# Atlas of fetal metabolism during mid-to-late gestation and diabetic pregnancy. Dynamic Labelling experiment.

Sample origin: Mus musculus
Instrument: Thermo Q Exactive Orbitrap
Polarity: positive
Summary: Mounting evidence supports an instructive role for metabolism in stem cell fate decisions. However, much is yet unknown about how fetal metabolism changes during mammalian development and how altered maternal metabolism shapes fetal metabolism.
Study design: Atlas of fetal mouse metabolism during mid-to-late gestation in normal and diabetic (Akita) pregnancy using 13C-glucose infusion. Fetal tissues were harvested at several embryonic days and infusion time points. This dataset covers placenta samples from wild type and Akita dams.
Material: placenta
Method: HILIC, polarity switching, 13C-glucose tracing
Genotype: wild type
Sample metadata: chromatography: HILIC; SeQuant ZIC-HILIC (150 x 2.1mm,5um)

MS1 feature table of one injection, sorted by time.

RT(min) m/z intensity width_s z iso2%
13.46 153.0655 2.9e3 26 - -
13.52 386.2055 8.0e4 23 1 -
13.52 219.0822 6.2e4 20 - -
13.52 130.0973 6.0e4 26 1 -
13.52 157.1081 2.5e4 23 - -
13.52 179.0897 1.8e4 23 - -
13.52 219.1082 1.7e4 20 - -
13.52 259.0748 9.0e3 20 - -
13.52 325.0458 7.7e3 16 - -
13.52 376.0164 5.2e3 42 - -
13.52 344.2267 4.8e3 481 - -
13.52 180.0737 4.7e3 13 - -
13.52 188.1283 4.5e3 33 - -
13.52 388.2531 3.5e3 79 - -
13.52 156.9802 3.2e3 20 - -
13.52 434.3328 3.1e3 56 - -
13.52 182.1172 3.0e3 29 - -
13.57 175.1266 6.2e4 23 - -
13.57 168.9458 3.1e4 232 - -
13.57 175.1084 2.7e4 23 - -
13.57 70.0650 1.4e4 20 - -
13.57 114.1026 1.2e4 26 - -
13.57 241.0640 1.2e4 16 - -
13.57 317.9960 8.9e3 122 - -
13.57 213.0743 8.5e3 16 - -
13.57 235.0563 6.6e3 13 - -
13.57 184.9195 6.4e3 49 - -
13.57 253.0956 6.1e3 20 - -
13.57 191.1637 4.4e3 62 - -
13.57 165.0907 3.8e3 153 - -
13.57 224.8805 3.8e3 156 - -
13.57 161.1362 3.2e3 39 - -
13.63 234.9171 5.6e4 195 - -
13.63 186.9116 2.6e4 155 - -
13.63 175.1062 1.1e4 33 - -
13.63 710.2178 5.0e3 20 - -
13.63 354.2091 4.4e3 556 - -
13.63 402.0144 4.1e3 76 - -
13.63 88.0219 3.9e3 29 - -
13.63 141.0656 3.8e3 23 - -
